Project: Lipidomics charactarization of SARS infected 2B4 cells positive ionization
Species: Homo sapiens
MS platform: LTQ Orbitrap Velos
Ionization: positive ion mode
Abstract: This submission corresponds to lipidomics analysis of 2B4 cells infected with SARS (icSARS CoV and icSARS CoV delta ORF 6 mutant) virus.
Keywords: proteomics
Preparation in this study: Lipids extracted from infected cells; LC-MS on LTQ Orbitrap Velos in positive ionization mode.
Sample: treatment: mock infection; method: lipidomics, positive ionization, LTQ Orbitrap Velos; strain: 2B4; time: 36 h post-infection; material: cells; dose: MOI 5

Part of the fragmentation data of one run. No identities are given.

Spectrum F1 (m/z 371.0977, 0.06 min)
peak_mz | RelativeIntensity
355.0676 | 41
343.2586 | 2
339.0345 | 2
299.0603 | 5
285.0079 | 100
281.0499 | 3
268.9768 | 9
267.9831 | 2
266.9965 | 5
223.0617 | 1
167.0548 | 2
149.0439 | 5
129.0540 | 2
111.0436 | 2
91.0569 | 15

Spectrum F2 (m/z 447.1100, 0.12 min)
peak_mz | RelativeIntensity
361.0234 | 100
360.0269 | 12
359.0254 | 17
344.9939 | 5
343.0135 | 55
342.0163 | 7
341.0189 | 6
326.9813 | 11
261.0714 | 20
227.0389 | 4
225.0431 | 5
187.0954 | 7
174.9366 | 6
167.0541 | 9
164.9201 | 9
162.9057 | 4
158.9625 | 12
151.0411 | 9
150.0432 | 6
149.0440 | 37
107.9663 | 13
91.0572 | 8

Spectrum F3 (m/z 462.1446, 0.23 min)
peak_mz | RelativeIntensity
453.2960 | 5
452.6797 | 2
445.9715 | 2
445.1064 | 100
444.4165 | 29
430.9647 | 5
427.2387 | 3
426.3583 | 2
420.7978 | 6
418.1595 | 5
416.2596 | 2
409.1516 | 4
406.2591 | 2
402.1826 | 4
376.8503 | 3
373.2580 | 2
356.2354 | 2
355.2761 | 3
348.1269 | 2
345.2727 | 3
296.9763 | 3
267.2107 | 3

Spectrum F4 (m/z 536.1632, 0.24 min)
peak_mz | RelativeIntensity
520.9161 | 3
415.0342 | 12
399.0016 | 1
359.0264 | 12
355.0687 | 2
344.9744 | 37
341.0154 | 6
326.9637 | 5
324.9865 | 1
299.0601 | 100
285.0076 | 1
283.0292 | 3
281.0497 | 64
239.0934 | 6
225.0417 | 7
223.0623 | 8
221.0832 | 11
184.0719 | 1
167.0546 | 17
149.0441 | 53
91.0572 | 4

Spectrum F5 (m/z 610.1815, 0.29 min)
peak_mz | RelativeIntensity
489.0549 | 1
418.9931 | 6
415.0331 | 7
400.9818 | 10
373.0802 | 2
359.0270 | 1
355.0676 | 100
344.9740 | 7
299.0600 | 20
285.0079 | 36
281.0497 | 13
268.9756 | 3
266.9990 | 1
239.0933 | 14
225.0415 | 3
221.0830 | 29
184.0730 | 2
167.0545 | 5
149.0440 | 15
91.0568 | 4

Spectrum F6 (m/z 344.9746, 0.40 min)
peak_mz | RelativeIntensity
335.9338 | 3
329.0086 | 7
328.1462 | 8
327.1328 | 100
326.2335 | 15
317.1592 | 5
315.0241 | 4
309.1157 | 5
301.1032 | 6
299.2083 | 5
285.0628 | 3
283.2531 | 4
281.1982 | 2
245.1380 | 3
233.0511 | 5
231.0978 | 5
227.0961 | 6
217.0604 | 4
213.0443 | 13
203.0799 | 3
198.9573 | 6
185.0718 | 5

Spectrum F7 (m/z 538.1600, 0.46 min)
peak_mz | RelativeIntensity
532.1952 | 6
530.0467 | 11
529.2905 | 15
528.6041 | 16
526.5433 | 21
521.1522 | 100
520.2588 | 72
519.3436 | 36
516.9932 | 4
516.0239 | 6
510.3678 | 4
505.1307 | 25
503.2642 | 9
502.3542 | 6
501.3728 | 4
494.2857 | 11
493.2575 | 6
478.2711 | 4
477.2432 | 5
476.3085 | 5
283.0547 | 8
280.9977 | 8

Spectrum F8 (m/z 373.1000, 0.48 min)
peak_mz | RelativeIntensity
364.8015 | 3
364.1079 | 3
357.0561 | 52
356.1297 | 27
355.1564 | 100
354.2158 | 13
345.0751 | 9
338.1786 | 3
337.1665 | 11
329.1319 | 7
327.1708 | 6
313.1310 | 8
311.1247 | 6
299.2082 | 3
291.1790 | 3
283.1746 | 3
261.0303 | 3
245.0906 | 5
227.0856 | 11
213.0709 | 6
199.1734 | 3
187.0352 | 5

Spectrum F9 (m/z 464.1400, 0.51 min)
peak_mz | RelativeIntensity
458.7044 | 7
457.9646 | 4
455.7312 | 15
454.9618 | 28
452.8680 | 19
449.3875 | 4
447.1615 | 42
446.2330 | 100
445.3535 | 15
442.9239 | 4
441.8865 | 6
436.3248 | 7
433.8941 | 4
429.2716 | 29
428.2194 | 15
421.3687 | 5
420.1682 | 9
419.1680 | 4
418.1974 | 4
404.2214 | 8
402.1815 | 4
366.1483 | 4

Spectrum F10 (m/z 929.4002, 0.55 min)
peak_mz | RelativeIntensity
924.5358 | 11
923.1017 | 14
920.4779 | 11
919.5374 | 20
917.9821 | 7
917.0452 | 10
914.4432 | 35
913.5108 | 9
912.3917 | 14
911.4660 | 100
909.9828 | 33
907.3514 | 23
903.8069 | 15
902.6687 | 18
901.0729 | 8
893.5435 | 11
885.6113 | 17
871.6035 | 8
867.5469 | 8
838.5627 | 8
777.9072 | 7
739.4107 | 7

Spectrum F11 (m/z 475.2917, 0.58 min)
peak_mz | RelativeIntensity
468.9425 | 4
466.7650 | 17
466.0343 | 19
463.2415 | 6
459.3156 | 4
458.1903 | 33
457.2480 | 100
452.9207 | 5
447.1008 | 4
439.1782 | 14
431.1858 | 13
429.3344 | 5
419.2087 | 72
418.3661 | 4
417.2902 | 4
416.2237 | 21
415.1975 | 10
413.1912 | 7
398.1496 | 4
377.1765 | 4
375.1920 | 4
363.1304 | 11

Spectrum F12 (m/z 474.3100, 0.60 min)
peak_mz | RelativeIntensity
468.8290 | 3
465.7589 | 11
465.1280 | 13
463.0340 | 28
458.3005 | 4
457.1930 | 34
456.2163 | 59
451.9147 | 4
439.2103 | 9
438.4283 | 3
431.0835 | 4
430.1962 | 14
429.2410 | 4
415.1731 | 100
414.2785 | 7
413.4474 | 3
412.1867 | 4
397.3035 | 5
395.2688 | 3
343.1828 | 3
295.0396 | 5
119.0187 | 4

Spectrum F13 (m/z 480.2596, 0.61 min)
peak_mz | RelativeIntensity
480.2598 | 100
462.2491 | 14
462.0327 | 60
444.0263 | 64
426.9953 | 22
420.9741 | 16
404.9407 | 35
402.9614 | 92
339.2861 | 33
329.8222 | 10
328.7362 | 9
324.8949 | 10
265.2375 | 10
239.0139 | 9
166.1039 | 10
107.9436 | 10

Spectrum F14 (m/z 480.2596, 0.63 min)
peak_mz | RelativeIntensity
471.7221 | 10
471.0070 | 13
463.1667 | 33
462.1198 | 100
457.9220 | 5
453.4862 | 3
452.2643 | 5
449.0216 | 4
445.2172 | 8
444.1974 | 9
437.1297 | 2
436.1234 | 11
434.2752 | 5
423.3206 | 3
422.2889 | 3
420.2396 | 6
419.2231 | 4
408.2406 | 3
366.2930 | 3
364.0066 | 3
339.2714 | 18
213.0701 | 3

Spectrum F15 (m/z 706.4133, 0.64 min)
peak_mz | RelativeIntensity
690.2503 | 5
679.4939 | 5
463.2116 | 5
326.7850 | 5
315.1743 | 5
237.0492 | 6
220.1997 | 6
213.2104 | 5
207.2062 | 6
202.0972 | 6
184.0724 | 100
94.0155 | 5

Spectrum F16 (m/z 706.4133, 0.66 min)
peak_mz | RelativeIntensity
697.6981 | 21
696.8032 | 13
695.5875 | 7
694.7070 | 5
689.4193 | 49
688.3632 | 100
684.2966 | 7
680.0601 | 4
677.7757 | 8
671.5225 | 6
670.4064 | 11
662.4037 | 13
653.5040 | 4
647.5486 | 4
646.4218 | 15
644.5438 | 5
621.4764 | 5
608.3665 | 8
533.7338 | 5
521.4827 | 12
446.8290 | 4
184.0165 | 19

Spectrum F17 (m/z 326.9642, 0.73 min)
peak_mz | RelativeIntensity
318.0690 | 3
310.1314 | 7
309.1402 | 45
308.1752 | 13
296.9720 | 3
291.2717 | 4
283.1923 | 3
267.2133 | 7
253.1579 | 9
252.0678 | 5
250.9510 | 100
239.1362 | 4
235.2358 | 4
221.0787 | 3
217.2575 | 4
213.1575 | 3
211.1197 | 2
197.0354 | 2
187.0665 | 2
177.0194 | 6
174.9627 | 8
133.0448 | 8

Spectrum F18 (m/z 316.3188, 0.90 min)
peak_mz | RelativeIntensity
316.3175 | 100
300.0358 | 4
299.0824 | 49
298.1136 | 92
282.1842 | 4
281.2490 | 5
274.9790 | 9
274.0351 | 7
273.1235 | 6
272.1431 | 11
271.2569 | 6
270.1186 | 13
264.8530 | 3
256.1717 | 6
254.1126 | 5
242.1396 | 6
219.1771 | 5
188.1725 | 3
175.0128 | 5
151.0538 | 3
121.0514 | 4
106.1121 | 10

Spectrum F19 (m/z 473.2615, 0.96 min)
peak_mz | RelativeIntensity
465.0066 | 18
463.8671 | 10
456.1298 | 47
455.1712 | 100
451.9493 | 9
449.9592 | 6
443.9384 | 4
443.0049 | 5
437.1416 | 7
430.9050 | 40
429.2315 | 26
428.1878 | 8
427.1416 | 12
417.2431 | 14
416.3575 | 16
413.0888 | 30
411.4370 | 5
398.2852 | 4
397.3420 | 11
393.0686 | 4
387.1396 | 4
346.1952 | 5

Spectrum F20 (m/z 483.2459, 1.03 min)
peak_mz | RelativeIntensity
474.3896 | 12
466.1344 | 28
465.1055 | 100
455.2516 | 5
453.3331 | 4
447.2440 | 9
441.1847 | 7
440.0541 | 4
439.1298 | 15
437.2004 | 4
427.1926 | 5
423.1774 | 8
421.0643 | 7
415.2182 | 35
410.7802 | 5
409.2621 | 4
393.0129 | 8
385.0721 | 8
365.0479 | 4
363.1182 | 9
227.0148 | 15
199.0956 | 4

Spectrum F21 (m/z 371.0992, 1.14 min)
peak_mz | RelativeIntensity
355.0677 | 40
350.9829 | 2
339.0340 | 2
329.0843 | 2
301.0755 | 2
299.0916 | 1
299.0610 | 4
285.0081 | 100
281.0490 | 4
279.1570 | 1
268.9764 | 7
268.2626 | 6
266.9955 | 4
249.0756 | 1
221.0047 | 2
196.8730 | 1
149.0440 | 4
144.9748 | 1
133.0849 | 3
111.0437 | 3
93.8645 | 2
91.0570 | 11

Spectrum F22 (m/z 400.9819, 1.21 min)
peak_mz | RelativeIntensity
392.9211 | 16
392.0583 | 14
386.0062 | 23
384.1825 | 29
383.2066 | 100
382.4673 | 41
378.3958 | 8
365.3470 | 11
358.2200 | 8
355.0462 | 9
344.2152 | 9
343.2138 | 8
341.1016 | 8
311.2858 | 13
301.1659 | 23
300.1770 | 44
299.2843 | 22
284.1183 | 9
283.2964 | 10
282.2079 | 8
265.1431 | 8
201.1203 | 12

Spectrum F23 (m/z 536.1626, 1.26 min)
peak_mz | RelativeIntensity
520.9147 | 8
491.0771 | 1
415.0337 | 36
359.0264 | 13
355.0654 | 1
344.9741 | 24
341.0158 | 7
326.9646 | 3
299.0601 | 100
283.0282 | 1
281.0496 | 65
239.0931 | 5
225.0414 | 3
223.0622 | 8
221.0830 | 11
167.0544 | 15
149.0440 | 43
91.0570 | 2

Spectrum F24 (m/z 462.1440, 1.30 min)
peak_mz | RelativeIntensity
453.9411 | 2
453.2243 | 9
446.0788 | 3
445.1021 | 100
444.1409 | 31
442.9567 | 2
440.9449 | 3
440.2441 | 3
431.4266 | 5
429.1343 | 2
427.0893 | 5
418.2299 | 6
417.2502 | 3
416.4313 | 2
415.2948 | 2
402.9934 | 3
402.2036 | 3
400.2039 | 1
387.1402 | 3
363.2350 | 2
345.3215 | 2
264.1220 | 2

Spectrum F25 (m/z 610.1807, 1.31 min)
peak_mz | RelativeIntensity
506.7776 | 1
425.3221 | 4
418.9924 | 6
415.0336 | 7
400.9819 | 10
373.0766 | 2
359.0307 | 1
355.0675 | 100
344.9738 | 7
299.0597 | 20
285.0078 | 34
281.0497 | 11
268.9780 | 2
266.9973 | 2
239.0935 | 14
225.0417 | 3
221.0829 | 29
186.0159 | 1
167.0545 | 4
149.0441 | 12
109.0076 | 1
91.0569 | 3

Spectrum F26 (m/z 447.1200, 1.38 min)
peak_mz | RelativeIntensity
438.2228 | 1
437.5148 | 2
432.2582 | 1
431.0843 | 100
430.1612 | 11
429.2088 | 17
428.4001 | 5
419.3673 | 1
417.3640 | 1
416.2497 | 5
412.1344 | 1
411.3021 | 2
405.2234 | 1
404.2845 | 1
403.2261 | 4
401.2246 | 1
398.0638 | 1
387.1471 | 2
343.0633 | 3
307.1640 | 1
289.1560 | 4
141.1202 | 2

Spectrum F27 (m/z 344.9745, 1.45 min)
peak_mz | RelativeIntensity
335.3672 | 2
328.9641 | 14
328.1003 | 8
327.1434 | 100
326.2780 | 15
323.1631 | 1
317.1867 | 2
315.0518 | 3
313.1924 | 4
308.9289 | 2
303.1526 | 2
302.0860 | 1
301.0479 | 1
300.1681 | 2
299.2357 | 2
285.3049 | 1
284.3442 | 3
283.2415 | 1
241.2297 | 2
233.0961 | 5
217.0736 | 1
187.1416 | 1

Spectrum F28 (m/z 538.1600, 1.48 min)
peak_mz | RelativeIntensity
522.9136 | 23
521.9164 | 31
502.0509 | 9
460.9494 | 20
417.0323 | 62
416.0339 | 9
415.0350 | 9
361.0238 | 22
346.9727 | 31
345.9734 | 11
344.9756 | 14
301.0574 | 100
300.0607 | 43
299.0603 | 88
283.0468 | 67
282.0504 | 22
281.0497 | 62
223.0630 | 11
221.0839 | 11
167.0547 | 22
151.0410 | 21
149.0441 | 78

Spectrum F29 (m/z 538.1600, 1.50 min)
peak_mz | RelativeIntensity
529.9974 | 1
528.5938 | 3
522.7481 | 2
521.7360 | 6
521.1222 | 100
520.2161 | 19
519.5024 | 6
505.1145 | 38
494.2579 | 1
477.6537 | 1
433.3607 | 3
353.3669 | 1
339.2868 | 2
283.0861 | 9
281.9647 | 3
280.9928 | 9

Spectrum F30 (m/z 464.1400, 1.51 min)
peak_mz | RelativeIntensity
446.0014 | 32
422.9412 | 26
404.9390 | 100
257.1373 | 28
205.1982 | 25
163.9124 | 26
149.1025 | 23
123.0540 | 51
95.0164 | 20

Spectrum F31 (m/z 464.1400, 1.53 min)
peak_mz | RelativeIntensity
458.7498 | 4
458.1476 | 4
456.4168 | 6
455.8052 | 6
455.0616 | 17
450.0208 | 4
449.0957 | 4
447.2223 | 100
446.0369 | 97
429.3167 | 8
428.4159 | 6
420.3289 | 9
418.1870 | 5
408.3076 | 3
405.8921 | 4
404.2051 | 16
402.3824 | 5
386.2789 | 3
371.2518 | 5
339.3974 | 6
277.0665 | 4
197.1544 | 5

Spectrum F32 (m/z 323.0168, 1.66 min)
peak_mz | RelativeIntensity
323.0164 | 100
305.1710 | 1
305.0256 | 4
304.0223 | 11
296.0284 | 1
295.0222 | 4
251.0317 | 3
175.0009 | 1
98.9837 | 1

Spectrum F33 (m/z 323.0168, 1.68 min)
peak_mz | RelativeIntensity
314.1852 | 6
313.3444 | 7
306.0520 | 20
305.1317 | 100
304.2272 | 13
300.6781 | 4
294.1094 | 4
288.0665 | 7
287.3298 | 19
281.0360 | 7
279.1736 | 5
277.0172 | 16
267.1533 | 6
263.1477 | 10
262.2839 | 6
249.1365 | 6
239.1353 | 6
235.1628 | 5
221.0712 | 6
210.9025 | 13
208.9430 | 5
179.1260 | 6

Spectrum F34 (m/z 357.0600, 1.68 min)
peak_mz | RelativeIntensity
357.0648 | 95
353.6816 | 2
348.9379 | 2
322.0235 | 3
297.0762 | 3
287.0050 | 100
286.0083 | 17
285.0080 | 26
270.9749 | 9
268.9921 | 4
263.0467 | 4
237.9777 | 2
213.1584 | 3
108.0438 | 22
91.0570 | 16

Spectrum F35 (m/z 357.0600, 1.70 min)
peak_mz | RelativeIntensity
348.8681 | 9
341.0586 | 18
340.1742 | 40
339.1473 | 100
338.3112 | 17
327.0803 | 8
322.1481 | 6
321.1831 | 14
315.2394 | 6
311.2585 | 19
300.1010 | 7
297.0838 | 8
287.0978 | 9
283.1934 | 6
268.9917 | 56
267.9691 | 7
267.1095 | 13
265.2254 | 6
245.1882 | 17
227.1864 | 12
160.9656 | 5
115.0599 | 10

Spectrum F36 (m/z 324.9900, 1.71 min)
peak_mz | RelativeIntensity
313.0018 | 84
307.1523 | 56
297.0082 | 84
296.0298 | 45
269.1275 | 100
165.0871 | 80

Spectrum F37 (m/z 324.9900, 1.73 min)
peak_mz | RelativeIntensity
321.3913 | 6
308.1125 | 27
307.1521 | 100
306.3009 | 14
297.1223 | 5
290.2015 | 8
289.2671 | 12
283.1315 | 13
281.1516 | 14
279.2818 | 10
273.2399 | 6
269.2007 | 16
265.1325 | 13
262.7787 | 4
261.3142 | 8
255.1197 | 10
242.2094 | 4
233.0952 | 4
223.2496 | 5
213.0371 | 4
163.0916 | 4
145.1462 | 4

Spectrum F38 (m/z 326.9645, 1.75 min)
peak_mz | RelativeIntensity
326.9609 | 100
312.8033 | 1
311.9394 | 2
308.0619 | 4
297.0075 | 2
286.0070 | 1
285.0070 | 3
278.7328 | 1
268.9768 | 2
267.0691 | 2
251.0453 | 2
250.9996 | 2
233.0354 | 5
174.9913 | 15
153.0694 | 3
147.1874 | 1
133.0849 | 2
120.0469 | 1
109.1004 | 1
98.9838 | 67
95.0852 | 2

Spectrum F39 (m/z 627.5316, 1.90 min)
peak_mz | RelativeIntensity
619.1404 | 9
616.4791 | 5
615.8062 | 28
611.2189 | 10
610.2526 | 25
609.2029 | 37
592.3560 | 5
584.4113 | 3
583.3324 | 4
581.2607 | 4
553.1981 | 5
545.8618 | 3
497.3683 | 3
446.1516 | 3
442.3105 | 5
354.1674 | 4
342.3401 | 5
341.2417 | 100
298.0960 | 4
269.2160 | 9
203.1718 | 4
161.0781 | 4

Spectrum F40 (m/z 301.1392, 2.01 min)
peak_mz | RelativeIntensity
301.1404 | 100
262.7124 | 2
249.8860 | 2
248.8725 | 3
245.0751 | 5
240.2312 | 10
212.0629 | 3
172.0834 | 3
102.0047 | 2

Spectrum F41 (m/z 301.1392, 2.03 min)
peak_mz | RelativeIntensity
301.1409 | 7
284.1598 | 66
283.1017 | 100
279.1692 | 6
273.1756 | 15
271.3388 | 8
266.2422 | 7
257.1240 | 20
255.1242 | 49
245.1857 | 12
244.0143 | 10
243.2846 | 8
241.1351 | 24
240.2057 | 14
239.0631 | 10
227.1346 | 10
211.2393 | 8
205.2186 | 7
198.1739 | 6
197.1781 | 13
189.1847 | 10
173.1476 | 15

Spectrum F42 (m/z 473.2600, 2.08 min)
peak_mz | RelativeIntensity
465.0880 | 14
464.1566 | 35
457.0914 | 12
456.1800 | 25
455.2656 | 100
442.1890 | 8
431.1494 | 39
429.1659 | 29
427.3570 | 7
417.2232 | 22
416.2237 | 11
413.0515 | 21
411.3274 | 5
410.2444 | 6
401.1396 | 11
400.1172 | 8
386.1180 | 6
359.0581 | 10
339.1878 | 5
305.2937 | 6
299.2166 | 6
267.2325 | 8

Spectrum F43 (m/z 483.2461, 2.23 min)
peak_mz | RelativeIntensity
477.4062 | 4
475.0982 | 3
474.3707 | 10
466.1018 | 32
465.1011 | 100
448.5005 | 12
447.2582 | 7
441.1073 | 4
439.2543 | 9
423.1958 | 8
421.2009 | 7
415.2020 | 86
409.2003 | 5
397.6962 | 4
385.4085 | 3
355.2899 | 4
341.3142 | 4
306.8447 | 3
295.2080 | 3
227.1059 | 13
199.1648 | 6
125.0289 | 4

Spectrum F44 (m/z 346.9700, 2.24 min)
peak_mz | RelativeIntensity
329.0490 | 34
311.0386 | 5
269.9755 | 9
254.0424 | 7
239.0835 | 5
223.1374 | 3
215.0996 | 3
158.1946 | 3
138.9801 | 3
109.0472 | 5
108.0438 | 100
94.0765 | 3

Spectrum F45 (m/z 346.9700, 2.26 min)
peak_mz | RelativeIntensity
338.1555 | 4
331.0045 | 4
330.1843 | 13
329.0800 | 100
328.1711 | 17
317.1455 | 2
314.3221 | 2
312.3151 | 2
304.2144 | 3
303.0965 | 3
287.1730 | 7
284.9916 | 3
283.0742 | 3
273.2012 | 3
262.2604 | 2
258.1212 | 2
239.1062 | 3
233.2294 | 4
221.1124 | 2
210.1800 | 2
163.1326 | 2
108.0902 | 14

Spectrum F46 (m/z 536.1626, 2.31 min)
peak_mz | RelativeIntensity
520.9138 | 7
415.0338 | 32
359.0266 | 14
355.0664 | 2
344.9744 | 25
341.0158 | 7
326.9650 | 3
299.0600 | 100
283.0284 | 1
281.0495 | 64
239.0935 | 6
225.0412 | 3
223.0621 | 8
221.0830 | 10
167.0545 | 13
149.0440 | 42
91.0569 | 2

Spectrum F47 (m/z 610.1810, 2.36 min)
peak_mz | RelativeIntensity
489.0530 | 2
425.3293 | 1
418.9932 | 8
415.0341 | 9
400.9817 | 9
373.0799 | 1
359.0271 | 1
355.0678 | 100
344.9754 | 6
339.0341 | 2
299.0600 | 21
285.0080 | 36
281.0499 | 13
268.9758 | 2
266.9977 | 2
239.0938 | 13
225.0421 | 2
221.0830 | 26
167.0545 | 4
149.0440 | 15
91.0570 | 3

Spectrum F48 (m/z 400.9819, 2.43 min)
peak_mz | RelativeIntensity
392.7237 | 10
385.9829 | 35
385.0751 | 9
384.0771 | 36
383.1987 | 100
382.4283 | 22
378.8408 | 24
373.3041 | 12
368.8513 | 9
365.4002 | 13
357.1171 | 11
355.1979 | 9
341.3138 | 9
327.2162 | 14
301.1994 | 15
300.1983 | 46
299.1313 | 27
283.2736 | 8
256.1483 | 12
201.1551 | 10
200.0583 | 9
199.1435 | 9

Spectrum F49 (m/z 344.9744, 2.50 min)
peak_mz | RelativeIntensity
335.8689 | 5
328.9995 | 13
328.0964 | 7
327.1165 | 100
326.1384 | 12
317.1115 | 4
315.0068 | 1
313.2826 | 5
309.3396 | 3
303.2940 | 1
301.2265 | 5
299.1675 | 8
289.1315 | 2
288.2804 | 2
271.1290 | 2
257.1085 | 3
241.2126 | 1
233.1330 | 8
229.9092 | 2
213.1666 | 2
199.1351 | 1
183.1744 | 1

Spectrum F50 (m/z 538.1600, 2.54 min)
peak_mz | RelativeIntensity
522.9157 | 23
521.9128 | 30
520.0211 | 9
502.0559 | 12
460.9482 | 22
417.0325 | 56
361.0237 | 19
346.9728 | 24
344.9719 | 8
343.0147 | 8
301.0571 | 100
300.0603 | 37
299.0600 | 89
283.0471 | 63
282.0496 | 27
281.0496 | 49
223.0638 | 11
221.0826 | 10
167.0548 | 22
151.0403 | 17
150.0428 | 16
149.0439 | 72

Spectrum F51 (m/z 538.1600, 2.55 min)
peak_mz | RelativeIntensity
529.2537 | 1
528.3396 | 1
522.9549 | 1
521.9241 | 4
521.1432 | 100
520.3320 | 22
519.5447 | 6
505.1089 | 37
503.3294 | 2
493.9946 | 2
433.2655 | 2
353.3292 | 2
339.3246 | 2
282.9938 | 12
282.1407 | 5
281.0363 | 7

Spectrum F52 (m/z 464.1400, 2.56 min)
peak_mz | RelativeIntensity
446.0043 | 15
435.1425 | 12
404.9371 | 62
350.3777 | 11
312.0388 | 12
282.0768 | 13
267.0437 | 12
266.9372 | 11
190.2397 | 11
167.0911 | 11
124.0573 | 28
123.0547 | 100

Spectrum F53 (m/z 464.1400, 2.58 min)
peak_mz | RelativeIntensity
458.6552 | 5
456.2055 | 3
447.1118 | 100
446.1123 | 98
442.2919 | 5
436.1711 | 5
429.2429 | 7
428.4700 | 10
421.0340 | 7
420.2079 | 4
419.1365 | 4
418.1748 | 6
405.2451 | 6
404.1950 | 9
391.1499 | 4
377.3410 | 5
349.3799 | 3
292.8130 | 3
279.1313 | 3
253.0594 | 4
196.9586 | 6
123.0938 | 9

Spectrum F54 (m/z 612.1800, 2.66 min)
peak_mz | RelativeIntensity
480.0044 | 6
437.8639 | 6
420.9870 | 8
417.0338 | 9
402.9785 | 15
357.0652 | 100
356.0677 | 38
355.0677 | 73
320.0584 | 7
301.0567 | 17
299.0607 | 17
287.0054 | 25
286.0104 | 10
285.0075 | 34
281.0484 | 10
241.0909 | 9
239.0939 | 16
223.0806 | 10
222.0822 | 13
221.0828 | 23
167.0542 | 9
149.0437 | 21

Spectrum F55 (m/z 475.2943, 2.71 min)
peak_mz | RelativeIntensity
466.3445 | 10
459.1180 | 4
458.1299 | 11
457.2379 | 19
456.4522 | 2
453.2167 | 3
439.2232 | 1
432.2595 | 1
431.2158 | 6
430.3506 | 1
421.2865 | 1
419.2093 | 100
417.3015 | 2
416.1835 | 19
415.1872 | 7
401.3534 | 2
398.2568 | 2
389.1694 | 1
379.0504 | 1
377.2843 | 4
363.2008 | 9
296.0813 | 1

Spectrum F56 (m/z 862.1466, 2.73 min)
peak_mz | RelativeIntensity
852.8879 | 11
845.2082 | 79
844.4263 | 64
843.5300 | 23
841.0362 | 7
840.2441 | 7
827.2145 | 100
822.5563 | 9
819.2165 | 15
818.1606 | 23
815.6999 | 11
809.2191 | 12
775.6963 | 24
766.6235 | 8
764.5855 | 6
734.4129 | 7
721.7361 | 10
677.6420 | 13
641.4888 | 8
609.1159 | 6
602.6094 | 6
505.3336 | 6

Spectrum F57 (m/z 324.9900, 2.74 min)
peak_mz | RelativeIntensity
313.0003 | 26
309.9596 | 16
307.0320 | 15
306.0280 | 100
297.0067 | 35
296.0258 | 44
269.1309 | 26
255.1556 | 15
252.0358 | 46
165.0867 | 25
151.0723 | 15

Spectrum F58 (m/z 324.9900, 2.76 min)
peak_mz | RelativeIntensity
315.7621 | 5
308.1246 | 26
307.1704 | 100
306.3027 | 15
297.0896 | 11
293.1561 | 5
290.1797 | 9
289.2516 | 20
283.0573 | 3
282.2887 | 4
281.1202 | 4
279.1451 | 7
269.1769 | 10
267.2043 | 5
265.1434 | 6
263.1320 | 5
255.1588 | 15
249.0566 | 6
212.9743 | 5
211.1277 | 6
175.1173 | 7
147.1030 | 4

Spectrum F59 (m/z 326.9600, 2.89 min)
peak_mz | RelativeIntensity
326.9611 | 100
311.9371 | 1
308.0603 | 4
303.1357 | 1
297.0097 | 2
285.0082 | 2
251.0452 | 2
251.0001 | 1
237.0269 | 1
233.0349 | 4
229.1004 | 1
216.2630 | 1
174.9913 | 15
153.0690 | 2
146.9862 | 1
133.0849 | 2
114.0703 | 1
109.1006 | 1
98.9837 | 54
95.0854 | 1

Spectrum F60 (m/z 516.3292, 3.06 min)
peak_mz | RelativeIntensity
507.8286 | 52
504.1104 | 7
500.1857 | 15
499.2667 | 100
498.3109 | 98
497.2272 | 10
488.4804 | 10
481.2195 | 15
480.5005 | 25
474.2501 | 28
473.1923 | 16
472.2428 | 17
463.1834 | 11
460.3174 | 19
457.1139 | 8
456.2560 | 9
417.3313 | 8
415.2666 | 13
401.9138 | 12
373.2336 | 28
361.2503 | 7
215.2568 | 8

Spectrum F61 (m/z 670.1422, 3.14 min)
peak_mz | RelativeIntensity
661.1307 | 9
654.2803 | 6
653.1851 | 100
652.3218 | 47
651.4886 | 38
649.7087 | 10
642.2373 | 8
635.2914 | 8
633.7339 | 8
626.3723 | 6
615.0582 | 10
614.3113 | 5
613.5095 | 5
610.4783 | 5
583.6520 | 10
572.5156 | 9
571.5214 | 8
537.2607 | 6
489.2246 | 5
485.3440 | 6
447.6989 | 5
208.0226 | 6

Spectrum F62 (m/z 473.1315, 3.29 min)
peak_mz | RelativeIntensity
464.7885 | 20
463.9476 | 22
456.1811 | 21
455.2614 | 92
454.3830 | 17
450.8958 | 14
442.8300 | 7
441.8259 | 8
438.2279 | 8
431.0297 | 92
429.2602 | 23
420.2267 | 19
417.2726 | 20
416.0575 | 20
414.1432 | 7
413.0749 | 100
411.1915 | 10
396.2064 | 7
386.1357 | 7
384.2115 | 6
381.3157 | 7
361.7248 | 8

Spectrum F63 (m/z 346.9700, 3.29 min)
peak_mz | RelativeIntensity
346.9663 | 5
330.0845 | 2
329.0500 | 34
318.8075 | 2
311.0405 | 11
295.0846 | 2
291.7189 | 2
277.6963 | 2
271.9534 | 3
269.9776 | 12
259.2999 | 3
254.0432 | 6
239.0789 | 5
192.8465 | 2
109.0471 | 6
108.0438 | 100
